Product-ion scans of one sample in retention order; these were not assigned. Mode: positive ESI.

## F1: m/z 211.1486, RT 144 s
80.0881	58
89.8697	52
95.0823	54
125.0686	53
132.0860	33
153.0861	60
166.0528	55
167.1291	53
169.1134	39
170.9767	54
191.1522	30
193.1163	83
193.1440	64
193.9940	25
208.9803	19
209.0806	100
209.1238	57
209.1673	46

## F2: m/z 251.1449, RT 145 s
108.0812	42
146.1127	28
161.0921	72
172.0869	70
187.0743	47
187.1505	100
188.1155	67
191.1080	63
203.0219	60
207.0656	65
213.0678	25
215.1266	58
217.0457	97
235.1279	61
249.0638	63
249.1071	75

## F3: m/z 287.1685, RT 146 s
104.9470	64
110.9615	100
153.1229	62
170.9896	47
173.1144	38
192.0639	59
194.0021	47
215.0682	50
220.0760	40
225.1096	42
238.0605	54
264.7074	81
267.1479	55
267.1837	67
270.1227	82
285.1428	46
285.1897	62
285.2764	44

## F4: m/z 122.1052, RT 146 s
93.0575	63
103.9321	86
112.0269	100
113.9646	11

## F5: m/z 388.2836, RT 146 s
119.0867	5
120.0847	3
133.0837	10
163.1064	4
177.1096	9
189.1290	4
207.1372	11
208.1437	4
218.9909	3
221.1397	4
226.1490	4
231.2290	3
265.1739	4
353.2177	3
365.7863	3
371.2265	100
372.2296	15
373.2314	8

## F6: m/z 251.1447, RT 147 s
112.0795	81
142.0755	50
147.0475	75
167.0132	75
176.8658	77
178.0933	53
191.0860	72
193.0732	55
206.1159	59
208.0576	100
211.0161	63
217.9349	91
225.8887	50
232.0771	64
234.0702	61
248.7530	41
249.0701	64
249.1150	97

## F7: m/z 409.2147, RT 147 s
106.0405	90
159.0852	53
227.1497	57
230.8267	63
232.1590	66
239.0256	56
255.0543	54
260.1713	53
268.0777	76
288.1718	100
306.1183	65
327.1792	82
349.9489	71
350.1872	78
355.6981	63
362.0847	54
380.1212	60
407.2054	82

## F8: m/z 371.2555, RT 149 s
89.0565	21
96.0415	27
112.9917	19
133.0827	100
134.0880	20
151.0933	24
177.1127	59
201.0508	20
221.1354	34
239.1551	19
240.1472	24
283.1750	42
327.1960	52
329.2130	26
337.1684	22
351.6863	22
369.1548	23
369.1898	36

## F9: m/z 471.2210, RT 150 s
113.0298	45
133.0278	51
147.0477	51
225.1747	45
236.2495	60
283.1537	96
291.0916	49
337.1063	49
353.0873	55
368.0282	46
368.7005	56
399.1530	44
416.4248	44
456.2449	100
461.9828	45
465.2523	50
469.1825	48
469.2703	53

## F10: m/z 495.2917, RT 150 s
135.0438	39
160.1414	57
225.1508	42
232.0865	40
241.0578	46
274.1314	43
308.1241	42
311.1532	47
345.1485	58
372.2321	58
378.1222	47
400.1357	44
417.9776	57
419.0850	46
435.2167	100
435.8969	43
467.0269	40
484.2396	65

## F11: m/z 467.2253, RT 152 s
84.9452	86
134.1134	93
150.0968	84
168.0798	93
208.1669	86
210.1067	75
235.1312	100
249.2243	68
265.0640	79
265.1515	71
266.0531	68
273.1964	77
279.0430	80
283.1671	89
319.1161	93
363.1057	68
377.1553	84
408.7846	70

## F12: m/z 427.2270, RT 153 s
125.0040	64
133.0668	42
159.1130	40
160.0860	43
170.1061	51
184.0714	100
198.0816	47
201.1238	42
203.1043	49
217.1075	43
265.1428	80
279.2325	40
285.0724	42
293.1188	41
294.7941	56
382.1108	58
413.9106	51
425.1707	65

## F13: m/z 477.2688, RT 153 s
120.0478	58
133.0553	78
137.0610	54
149.0041	69
171.1173	58
173.0570	72
173.0884	50
178.1174	100
197.0718	53
252.7555	64
255.1118	92
301.1528	55
321.9022	54
357.2240	73
369.1094	76
402.1405	56
416.2492	55
477.2710	53

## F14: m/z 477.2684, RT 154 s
107.0489	58
133.0471	95
134.9998	67
137.0562	59
163.0557	66
191.1136	66
198.0732	75
211.0047	59
221.1403	66
244.0828	63
275.1354	80
309.0713	82
383.0803	61
397.0800	68
415.2517	100
421.1569	61
437.9683	64
461.9569	83

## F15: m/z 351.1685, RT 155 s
80.0453	79
120.0804	76
134.0096	82
179.0694	68
197.1750	90
232.1530	74
244.1884	73
252.7679	100
258.0922	76
259.1420	82
261.0806	84
266.0756	87
283.0429	69
331.2524	63
332.9642	63
347.1030	65
349.1973	77
349.2307	73

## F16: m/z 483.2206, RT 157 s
137.0606	100
141.0691	48
168.9554	51
209.1210	49
251.1346	73
252.1480	46
301.0798	50
313.3542	72
315.1192	64
327.1287	45
350.0717	47
373.0921	45
398.3337	46
402.2636	46
408.8886	47
413.9505	46
441.4441	59
466.2309	45

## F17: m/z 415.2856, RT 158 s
133.0854	84
173.1301	69
237.0145	100
240.1561	48
241.1532	63
255.0634	58
272.0722	47
283.1834	48
284.0247	52
291.0675	62
309.1900	49
312.2033	60
338.1479	52
342.2591	62
353.1242	48
354.1758	59
371.2225	58
396.2116	58

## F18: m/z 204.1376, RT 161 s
112.9872	34
114.8585	13
127.0524	16
132.1292	26
143.1009	24
158.1169	100
158.1652	30
159.1259	25
173.0069	18
175.0994	21
180.0719	35
186.1121	41
202.1803	31

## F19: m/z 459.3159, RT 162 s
110.9719	22
133.0847	86
161.1223	22
177.1095	100
178.1119	21
221.1393	38
230.0200	22
243.1290	22
265.1597	53
283.1164	21
327.2004	28
337.1204	24
353.2233	35
372.2316	21
415.2501	32
415.2918	25
417.1189	21
441.2751	25

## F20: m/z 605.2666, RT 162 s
101.9613	37
110.0723	40
160.0933	36
169.0744	35
230.1257	32
249.1131	100
251.1157	56
267.0925	38
269.1291	31
279.0925	31
428.6801	48
471.2461	33
561.1716	31
573.7867	37
576.3160	34
602.6187	40
603.1366	43
603.2098	46

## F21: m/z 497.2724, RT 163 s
107.0512	53
155.0869	62
191.1079	81
261.0644	54
267.1544	100
298.1497	74
303.1414	59
376.2818	68
392.0276	55
399.1444	67
404.1458	56
438.2595	56
458.6773	64
472.0630	59
489.6536	59
494.5583	66
495.2372	99
495.6034	54

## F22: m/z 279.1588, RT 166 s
101.0211	83
103.0474	57
174.0794	86
209.0981	64
212.0813	100
217.1513	69
219.1000	79
220.0229	60
221.1165	61
222.0349	72
224.0679	60
234.0791	83
235.0975	61
237.0864	69
247.1048	58
277.0981	99
277.1212	67
277.1751	63

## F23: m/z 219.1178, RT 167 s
115.0507	29
128.0567	32
129.0682	45
133.0666	33
141.0526	34
143.1045	37
158.0702	37
163.8596	36
164.0838	33
170.9921	44
173.0751	39
174.0216	45
174.0662	46
176.0278	44
199.0910	35
203.0190	52
203.1069	47
217.1013	100

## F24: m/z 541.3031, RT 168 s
129.1043	51
153.0514	67
181.0500	48
199.0610	61
219.1000	85
221.0939	53
241.0697	49
260.0652	52
265.0959	58
317.1313	50
323.1561	47
343.1136	54
380.0743	50
392.9697	47
512.2979	62
521.8054	55
522.6285	65
539.2623	100

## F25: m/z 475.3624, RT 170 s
173.0959	52
186.1335	62
224.0110	51
260.1967	59
261.9846	64
281.0072	47
297.1496	65
315.0896	55
315.1532	58
344.1501	59
401.1585	55
413.2622	100
416.1522	54
444.1700	52
445.1436	65
468.6917	59
473.2135	48
473.7635	64

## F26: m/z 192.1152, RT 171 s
104.0558	40
120.0127	100
120.0781	72
132.0561	74
135.0828	74
138.0317	58
149.9625	77
190.0940	45

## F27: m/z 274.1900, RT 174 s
107.0718	36
122.9586	36
125.0573	47
133.0859	100
145.1017	41
159.1128	35
177.1091	47
191.0502	47
200.0075	47
201.0304	38
221.1372	52
228.1645	41
239.1302	47
252.0421	38
254.0636	42
255.1782	36
257.1361	47
263.0683	49

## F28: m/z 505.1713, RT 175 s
133.1012	85
137.0959	100
161.0972	55
191.1399	56
210.1499	54
213.1842	55
219.0618	56
223.9697	55
345.1002	58
390.3748	62
417.6966	69
443.1019	65
443.1647	66
444.1604	57
450.5055	61
452.3025	64
479.0811	63
486.0628	61

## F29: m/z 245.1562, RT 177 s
101.0591	31
112.0290	43
125.0932	33
151.0712	42
167.1136	36
167.9249	50
169.0797	34
171.0962	36
183.0999	100
200.0751	54
202.1325	34
203.0248	35
207.1430	49
209.1470	41
211.1347	32
215.1617	51
225.0730	35
225.1476	40

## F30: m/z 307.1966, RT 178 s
113.0995	61
133.0814	100
155.0995	60
181.0509	100
188.1004	56
200.1230	51
206.0417	52
210.1113	72
223.1008	66
247.1362	54
251.1412	70
254.1423	62
258.8683	59
263.1460	54
288.2227	59
296.1792	59
296.6767	61
305.1448	60

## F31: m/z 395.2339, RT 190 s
99.0406	68
111.0537	71
123.0403	68
157.1010	82
177.1086	72
188.0689	83
193.0746	97
200.1286	82
243.1228	92
245.0724	75
252.1418	69
317.0571	100
345.9916	94
349.1861	75
366.2013	92
370.7013	82
385.1937	77
392.6782	69

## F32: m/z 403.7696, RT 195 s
133.0840	22
177.1100	21
210.1175	21
221.1355	18
243.1473	16
298.1666	11
373.7152	10
384.2355	22
384.7318	14
392.7481	34
393.2491	24
393.7455	10
395.2252	100
395.7257	54
396.2244	14
396.7271	10
401.2620	13
401.7578	19

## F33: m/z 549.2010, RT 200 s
153.0048	67
160.0834	66
187.0090	71
198.1263	78
315.1253	64
343.0919	67
353.2141	67
377.1936	67
390.1899	81
466.2269	68
500.4135	71
506.6744	93
511.7761	82
515.7691	100
516.2836	90
531.3045	71
541.2591	68
547.1817	74

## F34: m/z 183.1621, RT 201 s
81.0864	11
103.1148	15
109.0906	5
124.0415	10
127.0881	2
137.1270	13
139.1083	12
139.9994	12
145.1373	10
154.0165	13
155.1846	11
156.1784	100
157.1813	14
165.0870	14
173.0315	4
181.0956	13
181.1762	12

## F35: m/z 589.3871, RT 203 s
142.1810	62
319.7566	62
324.3722	67
327.2503	64
339.3187	54
382.4123	62
514.5614	53
537.6083	55
539.0724	53
558.6230	100
559.1342	61
559.6324	63
565.0288	58
565.1282	54
566.9800	65
583.6527	80
587.1328	75
587.6431	92

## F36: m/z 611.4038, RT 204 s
117.0840	61
133.1155	84
195.1750	66
207.1144	85
331.2128	74
361.3170	72
382.3394	61
459.3655	67
480.3449	61
537.0385	73
557.9625	62
569.9634	73
570.9702	62
600.4868	81
606.1688	73
609.0038	81
609.4657	66
609.5137	100

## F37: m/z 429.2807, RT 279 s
146.0909	100
155.0992	47
163.0707	40
177.0881	48
199.1302	39
217.1422	41
244.0420	48
246.1482	51
265.1574	67
275.1245	50
368.1382	43
382.1173	47
391.2791	43
409.2587	48
411.2823	39
426.1495	52
427.1855	48
427.2368	41

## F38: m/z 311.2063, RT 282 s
114.1049	87
125.0017	89
187.9628	63
197.1191	70
203.1552	62
209.0779	56
220.8089	76
223.0948	68
229.1547	62
255.1020	65
263.2040	52
266.1113	52
273.1534	100
275.2031	76
276.2043	51
291.2006	60
309.1511	89
309.2015	60

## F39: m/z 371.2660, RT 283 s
127.0549	70
153.0565	84
167.1084	72
189.0831	100
222.2188	66
222.9759	77
239.1241	72
251.8291	64
255.0766	63
270.2437	64
272.1741	64
275.1964	73
299.1252	78
300.1916	81
323.2244	59
327.6618	69
341.1666	73
356.1938	80

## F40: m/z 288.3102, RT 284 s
116.1034	42
131.0086	37
140.1088	50
144.9939	41
146.1151	31
185.0601	37
193.9927	33
196.9627	31
217.1864	39
246.2140	41
251.0118	31
254.2489	33
271.1822	48
272.2496	38
283.8839	31
286.0643	32
286.2889	100
286.3235	37

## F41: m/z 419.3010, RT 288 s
123.0424	45
133.0827	42
137.0188	50
154.0898	41
159.1178	42
199.1247	46
213.0649	42
227.1376	45
239.1425	44
300.0896	42
329.9749	43
360.1559	47
383.3094	50
400.2346	58
416.2374	42
417.1823	100
417.2180	76
417.2825	47

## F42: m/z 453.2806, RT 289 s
102.0639	41
110.0849	39
146.0911	31
169.1030	31
195.0625	34
199.1276	100
246.1360	32
257.1117	33
259.2061	35
265.1610	39
278.9497	31
285.0891	34
306.0941	39
371.1154	43
391.1891	35
414.2910	31
419.2680	35
451.2329	41

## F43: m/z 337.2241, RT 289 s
130.9676	20
135.0830	16
147.1248	20
171.1042	16
173.0124	21
175.1076	20
251.0245	19
278.9497	29
279.0993	17
279.1226	16
284.1255	20
295.2075	21
301.1699	16
303.1902	20
319.0910	18
323.1458	16
335.1763	16
335.2173	100

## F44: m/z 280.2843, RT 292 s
106.0652	63
109.0994	69
123.9072	73
129.0637	63
160.1312	64
186.0686	100
208.1380	71
213.8006	86
219.1678	80
221.0230	64
221.2024	83
222.1120	92
223.1335	97
236.0994	90
248.2260	66
262.2492	85
263.2395	95
278.2585	69

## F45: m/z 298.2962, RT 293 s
102.9869	28
109.1037	32
138.0273	32
177.9900	36
183.1161	30
196.1342	43
221.1523	34
237.1282	31
240.2243	29
241.2309	29
250.2517	30
252.1168	37
257.2459	60
259.1262	32
268.2520	30
269.2765	28
278.0201	28
280.2595	100

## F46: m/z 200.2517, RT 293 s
158.9599	100
182.9681	37
194.8820	57

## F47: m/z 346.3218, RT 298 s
93.9196	19
96.0843	17
125.0974	21
140.8731	21
175.0391	18
177.0618	19
192.0363	19
209.1902	21
218.9969	18
226.2149	21
227.1981	100
228.1935	17
265.8420	23
267.1707	16
280.2542	21
287.1425	17
290.1754	19
319.2012	19

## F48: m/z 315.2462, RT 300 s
113.0910	77
123.0601	73
125.0550	100
135.0042	85
136.1211	79
166.0679	81
193.0303	75
197.1469	75
220.9093	75
221.0246	85
251.2513	71
255.1558	85
258.1112	69
265.1251	73
267.9029	79
278.2452	79
279.1855	96
298.2720	77

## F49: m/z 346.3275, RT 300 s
107.0491	45
133.0941	45
145.0513	60
162.0210	100
164.0812	47
181.2141	55
203.1409	61
220.1763	38
227.1135	74
227.1993	57
241.2335	38
246.1295	59
288.2385	55
302.0198	79
303.9180	39
327.1877	52
344.1860	56
344.2829	63

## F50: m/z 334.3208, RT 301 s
98.9833	59
104.0702	61
119.0121	64
135.0738	72
157.1036	49
163.1549	46
188.1567	73
234.1648	51
237.1404	55
240.1162	73
240.9867	54
244.9885	50
279.0928	55
283.8640	45
298.2725	72
316.2880	100
332.1696	62
332.3209	51

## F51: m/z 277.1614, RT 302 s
135.0784	100
135.1154	70
165.9836	53
212.1250	92
215.1764	68
217.1221	68
230.1863	21
233.1731	79
236.1791	70
244.8577	94
246.0784	9
249.0672	66
252.8314	49
258.2459	64
260.2201	77
273.0944	23
275.1042	58

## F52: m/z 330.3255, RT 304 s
108.0730	27
118.9969	26
124.0048	24
126.9428	25
212.1047	26
219.2121	27
251.1539	28
260.1363	30
264.1543	31
265.2130	25
268.0043	34
271.1477	42
283.1369	28
294.2795	100
295.1359	26
295.2808	40
312.2926	25
323.1710	30

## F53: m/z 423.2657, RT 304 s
171.1329	36
172.1445	41
175.1446	38
179.1042	48
191.1385	47
195.1099	38
201.1718	35
232.1501	54
233.0151	64
250.1835	38
265.0899	37
270.1785	40
284.0720	40
334.1421	43
378.7028	48
407.2891	37
420.7239	56
421.2462	100

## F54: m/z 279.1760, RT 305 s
87.8829	96
91.9226	11
97.9623	67
101.0592	93
142.0211	47
149.1329	47
164.9059	53
183.1000	96
185.0223	100
188.9550	61
219.0972	93
221.0339	63
244.0207	68
245.1879	77
251.1350	60
260.1748	61
277.1314	58

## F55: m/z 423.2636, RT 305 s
128.1136	39
133.1065	37
171.1423	53
209.9998	38
215.0829	35
238.9395	38
291.1491	41
293.1697	33
302.9684	35
333.0587	36
345.1556	47
348.6621	41
377.7001	35
382.1961	40
407.3036	61
408.3072	44
412.2398	32
421.2514	100

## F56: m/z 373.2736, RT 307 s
196.9737	14
210.0428	11
219.1705	9
242.0564	14
248.1380	12
252.9829	10
268.2630	11
275.0906	11
298.0967	11
303.2765	15
313.2112	100
314.2161	11
320.2399	10
338.0746	12
367.2910	11
371.1878	9
371.2312	21
371.2798	12

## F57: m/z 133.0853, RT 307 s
94.0159	64
94.0584	56
97.9897	67
104.0477	73
105.9503	75
112.0268	100
112.9894	71
113.0359	87
117.0466	91
118.0542	60
130.9993	31

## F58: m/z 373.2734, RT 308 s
93.9407	20
146.1127	25
175.0180	20
231.1443	17
247.7433	21
251.0811	18
268.2647	18
282.2098	21
313.0760	18
313.2098	100
314.2156	43
315.2171	18
316.6851	18
317.1989	22
320.7710	26
330.2331	19
345.1887	23
371.2319	46

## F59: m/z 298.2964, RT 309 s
109.0599	23
119.0858	20
130.0536	21
141.1330	34
170.9948	19
177.0670	28
185.0303	21
199.0798	21
237.1616	18
257.2529	34
265.1900	24
267.8509	22
278.2089	23
280.2626	100
281.2211	21
281.2629	33
296.1484	25
296.1902	20

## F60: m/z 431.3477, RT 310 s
121.0923	61
144.9892	44
196.1119	64
207.0973	69
220.1471	60
233.1184	59
247.1241	45
251.1508	49
254.2669	46
259.1550	61
267.1254	51
290.1790	54
330.9340	46
357.1939	48
371.2038	63
371.9634	49
429.2419	49
429.2715	100

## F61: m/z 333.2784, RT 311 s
82.0772	55
90.0075	66
108.0730	51
111.1000	55
120.0871	53
131.0839	64
149.1281	93
162.1372	59
176.1548	61
223.0950	64
229.2002	51
240.9899	58
255.2116	81
271.1183	51
273.2233	98
290.2499	80
295.2748	100
317.2099	62

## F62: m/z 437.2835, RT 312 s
124.0802	83
196.8652	67
227.1020	49
231.0508	79
273.1373	53
281.1714	49
303.1628	55
324.0410	57
342.3001	64
347.3185	55
353.2257	49
369.1554	53
371.1502	51
374.2122	49
389.6676	55
403.2588	52
432.2152	76
435.2753	100

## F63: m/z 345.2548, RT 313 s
111.0422	78
163.0787	76
178.0883	65
193.9996	65
199.1633	87
218.1586	78
237.8582	78
240.1009	100
240.1287	85
240.2287	65
246.9956	75
247.1645	68
285.1733	65
296.6868	75
309.2018	76
310.2097	69
312.2882	82
323.2212	66

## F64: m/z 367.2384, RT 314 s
125.0284	55
147.0476	68
167.0827	57
203.0872	90
209.0550	66
215.0975	56
221.0278	61
231.1293	51
231.1535	55
268.2551	86
308.2513	64
309.2498	56
316.0234	77
347.2404	58
349.1975	57
365.1343	100
365.1941	62
365.2767	68

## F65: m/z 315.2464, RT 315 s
95.0881	50
107.0863	44
122.0907	53
131.0016	43
149.0603	44
154.0751	52
221.0278	55
239.9558	44
254.2481	100
257.1372	53
277.2214	46
279.2047	44
279.2264	83
280.2509	49
297.2318	44
298.2380	44
299.1976	55
313.2699	43

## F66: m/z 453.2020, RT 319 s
133.1012	52
146.0478	54
179.0349	50
187.1152	55
191.1824	55
235.1616	62
241.1565	56
259.0780	63
266.1699	62
287.1661	61
309.1658	49
313.7774	55
393.2235	68
404.8432	46
406.3497	49
409.7305	52
450.8393	67
451.2971	100

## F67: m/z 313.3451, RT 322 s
127.1112	29
141.1049	23
159.1056	23
165.1285	37
167.1087	29
170.1841	31
198.1042	22
221.0400	23
236.0937	37
242.9899	23
243.2058	28
248.7503	23
268.2621	100
277.2145	26
281.2149	25
296.2273	27
311.1534	25
311.2550	27

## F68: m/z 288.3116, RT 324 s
106.0858	43
112.9938	30
120.0369	33
124.0115	29
144.0968	89
165.0875	33
193.9996	29
215.0510	39
226.1074	32
226.2167	36
231.0932	33
241.2649	37
251.1761	31
252.2654	30
269.2668	35
270.2795	100
271.2774	36
273.2155	84

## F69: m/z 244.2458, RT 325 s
91.8807	36
95.0862	42
132.9566	25
143.1071	36
152.0611	34
158.0304	25
163.1524	34
177.1096	32
183.1680	72
197.7765	32
207.1771	27
209.1184	29
209.1472	31
225.1836	26
226.2153	100
227.1962	90
228.2087	29
242.2859	30

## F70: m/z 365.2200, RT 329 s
125.0575	72
133.1587	92
144.1040	74
152.0562	100
190.0314	76
192.9975	80
193.1136	78
237.1283	68
262.2076	56
275.1968	86
305.2454	90
306.0108	90
306.1083	86
306.2058	54
321.1743	82
359.1488	80
363.1851	94
363.2097	66

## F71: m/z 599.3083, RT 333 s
102.0640	66
141.0717	62
147.0816	78
177.1150	96
309.2081	62
311.1187	100
323.1533	82
335.1180	63
335.2250	76
353.2184	66
379.2183	63
446.1615	78
537.3130	65
541.3432	68
566.4369	79
579.2879	76
583.6501	82
585.3494	62

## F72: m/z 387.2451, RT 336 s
121.1012	30
145.8941	31
173.0957	36
191.1075	100
193.8971	30
237.1504	61
268.9077	30
296.2928	31
305.0990	43
323.1176	34
324.1271	32
346.1291	55
364.1426	30
365.1516	32
369.2119	42
376.1972	30
377.2057	32
385.3353	32

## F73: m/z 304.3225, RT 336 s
91.0566	32
100.0773	73
107.0493	100
136.1111	58
138.9806	56
211.0916	98
212.2338	64
244.1421	34
245.1257	68
247.1615	66
254.9371	68
275.0351	50
277.1813	64
281.1048	61
284.7837	60
287.1259	32
302.1381	52
302.2975	63

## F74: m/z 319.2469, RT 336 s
136.0726	26
168.1676	33
200.9857	25
207.1661	24
209.1531	24
262.9300	33
267.2687	26
277.1780	32
281.2383	32
282.2337	39
288.1317	28
299.1670	32
299.3131	43
300.2729	26
310.1852	25
316.3177	34
317.0789	27
317.3207	100

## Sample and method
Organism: Homo sapiens
Mass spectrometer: maXis
Clinical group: healthy
Method: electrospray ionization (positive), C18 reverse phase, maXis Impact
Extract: ethanol-water (1:1)
Material: skin swab
Study: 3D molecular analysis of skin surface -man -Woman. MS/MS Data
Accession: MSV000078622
